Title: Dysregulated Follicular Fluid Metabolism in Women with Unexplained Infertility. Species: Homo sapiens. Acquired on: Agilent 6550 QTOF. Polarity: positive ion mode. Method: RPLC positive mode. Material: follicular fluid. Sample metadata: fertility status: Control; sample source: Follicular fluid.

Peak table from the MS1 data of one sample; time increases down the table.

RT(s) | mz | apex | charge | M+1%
1043 | 105.0425 | 3.0e2 | - | -
1043 | 214.0871 | 3.0e2 | - | -
1044 | 131.9291 | 1.7e3 | - | -
1044 | 137.0228 | 6.5e2 | - | -
1044 | 399.3078 | 3.3e2 | - | -
1048 | 163.0345 | 3.1e3 | 1 | 17
1048 | 171.1116 | 3.1e3 | 1 | 15
1048 | 147.0445 | 1.2e3 | - | -
1048 | 141.9579 | 9.8e2 | - | -
1048 | 211.0199 | 9.6e2 | - | -
1048 | 193.0808 | 8.2e2 | - | -
1048 | 203.0531 | 7.1e2 | - | -
1048 | 128.9500 | 6.7e2 | - | -
1048 | 190.9424 | 6.0e2 | - | -
1048 | 169.9887 | 5.8e2 | - | -
1048 | 250.9793 | 4.7e2 | - | -
1049 | 130.9783 | 2.5e3 | - | -
1049 | 162.0510 | 2.0e3 | - | -
1049 | 197.0301 | 2.0e3 | - | -
1049 | 101.0176 | 1.4e3 | - | -
1049 | 133.0430 | 6.8e2 | - | -
1049 | 201.0080 | 6.4e2 | - | -
1049 | 129.0537 | 3.2e2 | - | -
1051 | 177.0687 | 6.8e3 | 1 | 12
1051 | 147.0223 | 1.3e3 | - | -
1051 | 376.8961 | 1.3e3 | - | -
1051 | 195.0349 | 1.2e3 | - | -
1051 | 207.0793 | 1.1e3 | - | -
1051 | 175.0167 | 9.2e2 | - | -
1051 | 213.0156 | 9.1e2 | - | -
1051 | 189.9904 | 8.0e2 | - | -
1051 | 192.9371 | 6.6e2 | - | -
1051 | 136.9937 | 6.5e2 | - | -
1051 | 199.0430 | 5.8e2 | - | -
1051 | 151.0517 | 5.0e2 | - | -
1051 | 191.0825 | 4.9e2 | - | -
1051 | 195.1352 | 4.2e2 | - | -
1051 | 250.9816 | 3.8e2 | - | -
1051 | 103.0375 | 3.7e2 | - | -
1051 | 103.0111 | 3.6e2 | - | -
1051 | 328.9570 | 3.5e2 | - | -
1052 | 119.0275 | 6.5e3 | - | -
1052 | 209.0748 | 2.4e3 | 1 | 15
1052 | 160.0534 | 1.3e3 | - | -
1052 | 161.0377 | 1.0e3 | - | -
1052 | 189.0339 | 5.3e2 | - | -
1052 | 240.0267 | 5.2e2 | - | -
1052 | 145.9650 | 5.2e2 | - | -
1052 | 140.9855 | 4.9e2 | - | -
1052 | 148.0467 | 4.9e2 | - | -
1052 | 434.8556 | 4.8e2 | - | -
1052 | 207.0596 | 4.4e2 | - | -
1052 | 274.9811 | 4.3e2 | - | -
1052 | 189.0672 | 3.5e2 | - | -
1055 | 221.1122 | 9.7e2 | - | -
1055 | 189.9702 | 8.8e2 | - | -
1055 | 492.8129 | 2.5e2 | - | -
1055 | 196.0730 | 2.3e2 | - | -
1056 | 199.0001 | 7.3e3 | 1 | 15
1056 | 121.0237 | 4.5e3 | 1 | 11
1056 | 108.0669 | 1.8e3 | - | -
1056 | 112.9680 | 6.5e2 | - | -
1056 | 258.9262 | 5.6e2 | - | -
1056 | 241.0111 | 4.0e2 | - | -
1056 | 165.0651 | 3.8e2 | - | -
1056 | 240.0821 | 3.2e2 | - | -
1058 | 129.1013 | 1.2e4 | 1 | 7
1058 | 257.0418 | 3.0e3 | 1 | 17
1058 | 112.0987 | 1.4e3 | - | -
1058 | 255.0460 | 7.9e2 | - | -
1058 | 239.0298 | 7.6e2 | - | -
1058 | 117.0488 | 7.0e2 | - | -
1058 | 146.0904 | 5.5e2 | - | -
1058 | 198.0036 | 5.5e2 | - | -
1058 | 316.9687 | 5.0e2 | - | -
1058 | 171.0575 | 3.8e2 | - | -
1058 | 120.0301 | 3.6e2 | - | -
1058 | 154.9796 | 2.9e2 | - | -
1060 | 197.0044 | 3.6e3 | - | -
1060 | 139.0348 | 9.3e2 | - | -
1060 | 137.0394 | 8.3e2 | - | -
1060 | 187.0620 | 6.4e2 | - | -
1060 | 127.1218 | 4.7e2 | - | -
1060 | 174.0544 | 4.1e2 | - | -
1060 | 191.9670 | 3.7e2 | - | -
1063 | 154.0478 | 5.6e2 | - | -
1063 | 227.0133 | 5.3e2 | - | -
1063 | 132.1194 | 4.8e2 | - | -
1063 | 105.0324 | 4.0e2 | - | -
1064 | 276.9773 | 1.1e3 | - | -
1064 | 214.9706 | 9.6e2 | - | -
1064 | 159.0763 | 6.8e2 | - | -
1064 | 137.0645 | 6.5e2 | - | -
1064 | 255.1052 | 4.5e2 | - | -
1064 | 129.9695 | 4.0e2 | - | -
1064 | 437.3418 | 3.9e2 | - | -
1065 | 156.9756 | 6.1e2 | - | -
1065 | 199.9753 | 4.2e2 | - | -
1066 | 315.0124 | 1.3e3 | - | -
1066 | 259.0562 | 1.2e3 | - | -
1066 | 217.0117 | 5.9e2 | - | -
1066 | 252.8997 | 3.2e2 | - | -
1066 | 281.2443 | 3.0e2 | - | -
1067 | 229.0106 | 8.4e2 | - | -
1067 | 206.9852 | 7.2e2 | - | -
1067 | 149.0645 | 7.1e2 | - | -
1067 | 201.0034 | 3.9e2 | - | -
1068 | 218.0217 | 5.6e2 | - | -
1068 | 136.0393 | 5.2e2 | - | -
1068 | 166.0837 | 3.3e2 | - | -
1070 | 227.0751 | 8.2e2 | - | -
1070 | 153.0614 | 4.8e2 | - | -
1070 | 317.0089 | 4.6e2 | - | -
1070 | 250.9811 | 4.5e2 | - | -
1070 | 452.8776 | 4.2e2 | - | -
1070 | 160.0030 | 3.9e2 | - | -
1070 | 143.0823 | 3.8e2 | - | -
1070 | 191.9387 | 3.3e2 | - | -
1072 | 113.9629 | 2.3e3 | - | -
1072 | 400.8578 | 3.5e2 | - | -
1074 | 128.9607 | 4.5e2 | - | -
1074 | 159.1123 | 3.9e2 | - | -
1074 | 157.0717 | 3.9e2 | - | -
1075 | 147.0532 | 9.9e2 | - | -
1075 | 189.0701 | 2.9e2 | - | -
1076 | 120.0811 | 6.6e2 | - | -
1076 | 140.0330 | 3.5e2 | - | -
1076 | 155.9734 | 3.0e2 | - | -
1077 | 145.0685 | 4.7e2 | - | -
1077 | 146.9488 | 3.9e2 | - | -
1078 | 125.0589 | 8.0e2 | - | -
1078 | 109.0282 | 4.7e2 | - | -
1078 | 331.2243 | 4.0e2 | - | -
1079 | 120.0464 | 6.0e2 | - | -
1079 | 243.9234 | 4.8e2 | - | -
1079 | 237.0652 | 3.8e2 | - | -
1079 | 128.1065 | 3.1e2 | - | -
1081 | 110.0696 | 1.7e3 | - | -
1081 | 131.0494 | 6.4e2 | - | -
1081 | 146.0257 | 5.4e2 | - | -
1081 | 161.0703 | 5.0e2 | - | -
1081 | 166.0494 | 4.8e2 | - | -
1081 | 165.0520 | 4.8e2 | - | -
1082 | 149.9436 | 6.2e2 | - | -
1082 | 316.9678 | 4.3e2 | - | -
1082 | 265.0587 | 3.9e2 | - | -
1082 | 159.9731 | 3.5e2 | - | -
1085 | 157.0787 | 5.5e2 | - | -
1085 | 133.9724 | 4.3e2 | - | -
1085 | 155.0688 | 4.0e2 | - | -
1086 | 164.9192 | 1.1e3 | - | -
1086 | 137.0672 | 9.3e2 | - | -
1086 | 175.0164 | 6.2e2 | - | -
1086 | 215.0876 | 4.7e2 | - | -
1086 | 202.9979 | 4.6e2 | - | -
1086 | 165.0648 | 4.3e2 | - | -
1086 | 188.0692 | 3.5e2 | - | -
1086 | 129.9702 | 3.3e2 | - | -
1087 | 103.9544 | 3.6e2 | - | -
1088 | 109.0496 | 2.9e2 | - | -
1089 | 163.0722 | 6.4e2 | - | -
1089 | 112.9692 | 6.3e2 | - | -
1089 | 173.9979 | 4.4e2 | - | -
1089 | 151.0388 | 3.5e2 | - | -
1089 | 140.9614 | 3.3e2 | - | -
1089 | 155.0382 | 3.2e2 | - | -
1089 | 268.0044 | 3.2e2 | - | -
1089 | 253.2146 | 3.1e2 | - | -
1089 | 160.0035 | 3.1e2 | - | -
1090 | 149.0657 | 9.1e2 | - | -
1090 | 145.9650 | 3.7e2 | - | -
1090 | 434.8556 | 3.2e2 | - | -
1091 | 169.0850 | 6.6e2 | - | -
1091 | 133.9844 | 3.4e2 | - | -
1091 | 198.0049 | 3.3e2 | - | -
1092 | 194.9638 | 5.7e2 | - | -
1092 | 136.0390 | 4.4e2 | - | -
1092 | 171.0597 | 4.2e2 | - | -
1094 | 113.0231 | 8.0e2 | - | -
1094 | 187.0029 | 5.5e2 | - | -
1094 | 145.0354 | 5.1e2 | - | -
1094 | 147.9471 | 4.5e2 | - | -
1094 | 202.0449 | 4.3e2 | - | -
1094 | 201.0998 | 4.0e2 | - | -
1094 | 227.0779 | 3.9e2 | - | -
1094 | 195.1189 | 3.8e2 | - | -
1094 | 178.0726 | 3.6e2 | - | -
1094 | 103.0536 | 3.6e2 | - | -
1096 | 148.0411 | 6.1e2 | - | -
1096 | 133.0663 | 3.9e2 | - | -
1096 | 240.0830 | 3.7e2 | - | -
1096 | 231.0833 | 3.3e2 | - | -
1097 | 127.0480 | 6.6e2 | - | -
1097 | 172.9881 | 5.1e2 | - | -
1097 | 217.0115 | 3.7e2 | - | -
1097 | 107.5437 | 3.5e2 | - | -
1097 | 250.8018 | 3.1e2 | - | -
1098 | 145.0666 | 6.3e2 | - | -
1098 | 146.0911 | 4.3e2 | - | -
1098 | 140.0344 | 3.4e2 | - | -
1098 | 211.0183 | 3.1e2 | - | -
1099 | 195.0638 | 4.8e2 | - | -
1099 | 191.0829 | 3.8e2 | - | -
1099 | 198.0925 | 3.4e2 | - | -
1100 | 300.9128 | 3.4e2 | - | -
1101 | 130.0859 | 5.3e2 | - | -
1101 | 240.1067 | 3.9e2 | - | -
1101 | 281.2456 | 3.5e2 | - | -
1101 | 138.9879 | 3.3e2 | - | -
1102 | 233.0777 | 5.4e2 | - | -
1102 | 413.2629 | 2.8e2 | - | -
1104 | 102.0545 | 6.1e2 | - | -
1104 | 171.1110 | 4.2e2 | - | -
1105 | 127.1222 | 3.0e3 | - | -
1105 | 149.0692 | 1.0e3 | - | -
1105 | 133.9712 | 6.1e2 | - | -
1105 | 125.0231 | 5.9e2 | - | -
1105 | 265.0586 | 4.3e2 | - | -
1105 | 192.0293 | 4.0e2 | - | -
1105 | 178.0707 | 3.8e2 | - | -
1105 | 140.9858 | 3.8e2 | - | -
1107 | 227.0753 | 6.8e2 | - | -
1107 | 268.0039 | 4.9e2 | - | -
1108 | 174.0548 | 5.2e2 | - | -
1109 | 284.2926 | 5.0e2 | - | -
1109 | 151.0388 | 4.2e2 | - | -
1109 | 190.8468 | 3.8e2 | - | -
1109 | 179.1053 | 3.6e2 | - | -
1110 | 144.9963 | 5.0e2 | - | -
1110 | 205.0470 | 4.3e2 | - | -
1110 | 141.0897 | 3.7e2 | - | -
1110 | 132.1198 | 3.7e2 | - | -
1111 | 112.9987 | 4.7e2 | - | -
1111 | 168.0648 | 3.8e2 | - | -
1112 | 157.0817 | 9.7e2 | - | -
1112 | 145.0672 | 5.5e2 | - | -
1112 | 188.0685 | 4.7e2 | - | -
1112 | 192.9373 | 4.4e2 | - | -
1112 | 211.0905 | 4.2e2 | - | -
1112 | 202.0451 | 4.0e2 | - | -
1112 | 139.9865 | 4.0e2 | - | -
1112 | 316.9683 | 3.1e2 | - | -
1113 | 130.9956 | 6.3e2 | - | -
1113 | 279.1560 | 5.3e2 | - | -
1113 | 129.0537 | 4.9e2 | - | -
1113 | 365.1027 | 4.2e2 | - | -
1113 | 112.9770 | 3.9e2 | - | -
1113 | 284.2642 | 3.2e2 | - | -
1115 | 146.0605 | 8.8e2 | - | -
1115 | 139.1104 | 5.2e2 | - | -
1115 | 136.0398 | 4.4e2 | - | -
1115 | 182.0643 | 4.0e2 | - | -
1115 | 147.0224 | 3.7e2 | - | -
1115 | 132.9000 | 3.5e2 | - | -
1115 | 128.9507 | 3.4e2 | - | -
1115 | 128.9615 | 2.7e2 | - | -
1116 | 203.0512 | 1.7e3 | - | -
1116 | 114.0632 | 5.9e2 | - | -
1116 | 151.1133 | 5.5e2 | - | -
1116 | 102.9477 | 4.7e2 | - | -
1116 | 103.0538 | 4.4e2 | - | -
1116 | 252.9004 | 4.0e2 | - | -
1116 | 368.7159 | 3.6e2 | - | -
1118 | 255.0462 | 4.3e2 | - | -
1118 | 164.0376 | 3.6e2 | - | -
1118 | 157.0511 | 3.1e2 | - | -
1119 | 120.0485 | 9.6e2 | - | -
1119 | 193.0825 | 4.9e2 | - | -
1119 | 156.9754 | 3.9e2 | - | -
1119 | 222.1108 | 3.4e2 | - | -
1119 | 240.1062 | 3.3e2 | - | -
1120 | 287.0517 | 5.9e2 | - | -
1120 | 240.0815 | 4.9e2 | - | -
1120 | 231.0817 | 4.7e2 | - | -
1120 | 166.0847 | 4.4e2 | - | -
1120 | 265.0597 | 4.1e2 | - | -
1120 | 153.0650 | 3.9e2 | - | -
1120 | 317.0122 | 3.7e2 | - | -
1120 | 141.0902 | 3.7e2 | - | -
1120 | 279.2299 | 3.6e2 | - | -
1120 | 199.0924 | 3.5e2 | - | -
1121 | 197.0774 | 3.8e2 | - | -
1122 | 163.0730 | 6.7e2 | - | -
1122 | 182.0152 | 2.6e2 | - | -
1123 | 198.0928 | 5.3e2 | - | -
1123 | 217.0116 | 5.1e2 | - | -
1123 | 245.1002 | 3.4e2 | - | -
1124 | 168.0498 | 5.3e2 | - | -
1124 | 165.0509 | 5.2e2 | - | -
1124 | 148.0397 | 5.1e2 | - | -
1124 | 243.9237 | 5.1e2 | - | -
1124 | 255.1057 | 5.0e2 | - | -
1124 | 237.0609 | 5.0e2 | - | -
1124 | 194.8581 | 3.3e2 | - | -
1124 | 115.9578 | 2.4e2 | - | -
1126 | 130.0846 | 4.9e2 | - | -
1126 | 184.0266 | 4.0e2 | - | -
1126 | 123.1160 | 3.7e2 | - | -
1127 | 145.0654 | 5.7e2 | - | -
1127 | 155.0691 | 4.9e2 | - | -
1130 | 190.0693 | 7.3e2 | - | -
1130 | 137.1316 | 5.2e2 | - | -
1130 | 211.0841 | 4.2e2 | - | -
1130 | 248.8047 | 3.9e2 | - | -
1131 | 147.0530 | 1.3e3 | - | -
1131 | 117.9938 | 6.4e2 | - | -
1131 | 161.0592 | 5.9e2 | - | -
1131 | 151.0375 | 4.9e2 | - | -
1131 | 300.9132 | 4.9e2 | - | -
1131 | 171.0582 | 4.6e2 | - | -
1131 | 198.1211 | 4.3e2 | - | -
1131 | 199.0458 | 4.1e2 | - | -
1131 | 102.9692 | 3.9e2 | - | -
1132 | 135.0431 | 1.2e3 | - | -
1132 | 193.0469 | 4.6e2 | - | -
1132 | 279.1567 | 4.5e2 | - | -
1132 | 147.0232 | 3.7e2 | - | -
1132 | 133.0660 | 3.3e2 | - | -
1133 | 419.3124 | 5.0e2 | - | -
1133 | 169.9885 | 3.3e2 | - | -
1134 | 149.0618 | 8.6e2 | - | -
1134 | 195.1351 | 4.6e2 | - | -
1134 | 166.0858 | 4.0e2 | - | -
1134 | 132.1200 | 4.0e2 | - | -
1134 | 238.0601 | 3.3e2 | - | -
1135 | 101.0183 | 6.4e2 | - | -
1135 | 133.9722 | 5.6e2 | - | -
1135 | 144.9972 | 4.1e2 | - | -
1135 | 101.0593 | 3.7e2 | - | -
1135 | 112.9982 | 3.7e2 | - | -
1135 | 155.0421 | 3.7e2 | - | -
1136 | 164.9190 | 4.6e2 | - | -
1136 | 124.0759 | 4.1e2 | - | -
1137 | 147.0437 | 1.4e3 | - | -
1137 | 362.6974 | 4.7e2 | - | -
1137 | 302.9096 | 3.6e2 | - | -
1138 | 145.0679 | 8.2e2 | - | -
1138 | 213.0154 | 5.4e2 | - | -
1138 | 181.0837 | 5.3e2 | - | -
1138 | 331.2241 | 4.3e2 | - | -
1138 | 127.5558 | 4.3e2 | - | -
1138 | 182.0158 | 3.7e2 | - | -
1138 | 209.1147 | 2.7e2 | - | -
1138 | 156.0330 | 2.7e2 | - | -
1141 | 190.9308 | 6.1e2 | - | -
1141 | 201.1001 | 4.6e2 | - | -
1141 | 207.0788 | 4.3e2 | - | -
1141 | 225.1099 | 3.7e2 | - | -
1141 | 156.1366 | 3.2e2 | - | -
1142 | 284.2929 | 5.3e2 | - | -
1142 | 287.0511 | 4.4e2 | - | -
1142 | 112.0846 | 3.8e2 | - | -
1142 | 165.0648 | 3.4e2 | - | -
1142 | 189.0696 | 2.7e2 | - | -
1143 | 108.0669 | 1.5e3 | - | -
1143 | 117.9946 | 5.2e2 | - | -
1143 | 179.1051 | 3.9e2 | - | -
1144 | 188.0688 | 5.4e2 | - | -
1144 | 281.2448 | 3.8e2 | - | -
1145 | 211.0858 | 4.3e2 | - | -
1145 | 192.0158 | 4.2e2 | - | -
1145 | 316.9684 | 3.3e2 | - | -
1146 | 109.0280 | 7.2e2 | - | -
1146 | 102.0546 | 4.7e2 | - | -
1146 | 419.3129 | 4.3e2 | - | -
1146 | 199.0917 | 4.2e2 | - | -
1146 | 164.0526 | 3.1e2 | - | -
1147 | 120.0526 | 1.0e3 | - | -
1147 | 173.9979 | 5.1e2 | - | -
1147 | 306.7631 | 4.4e2 | - | -
1147 | 418.6597 | 2.8e2 | - | -
1149 | 149.0626 | 7.9e2 | - | -
1149 | 193.0823 | 6.8e2 | - | -
1149 | 155.0362 | 5.6e2 | - | -
1149 | 137.0380 | 5.1e2 | - | -
1149 | 191.9387 | 3.7e2 | - | -
1149 | 102.9471 | 3.0e2 | - | -
1150 | 154.0473 | 7.5e2 | - | -
1150 | 159.0758 | 5.5e2 | - | -
1150 | 112.9764 | 3.8e2 | - | -
1150 | 426.6739 | 2.8e2 | - | -
1152 | 126.0548 | 6.6e2 | - | -
1152 | 130.9965 | 5.6e2 | - | -
1153 | 108.0448 | 9.2e2 | - | -
1153 | 140.9858 | 5.1e2 | - | -
1153 | 217.0121 | 4.9e2 | - | -
1153 | 132.9011 | 4.3e2 | - | -
1153 | 326.2914 | 3.6e2 | - | -
1154 | 116.1062 | 3.5e2 | - | -
1154 | 413.2623 | 3.4e2 | - | -
1154 | 159.1142 | 3.1e2 | - | -
1155 | 255.1044 | 4.7e2 | - | -
1155 | 153.0522 | 4.4e2 | - | -
1155 | 132.0776 | 3.9e2 | - | -
1155 | 252.8999 | 3.4e2 | - | -
1155 | 197.0780 | 3.2e2 | - | -
1156 | 268.0039 | 3.8e2 | - | -
1156 | 158.0193 | 3.7e2 | - | -
1156 | 164.9194 | 3.5e2 | - | -
1157 | 198.0906 | 4.4e2 | - | -
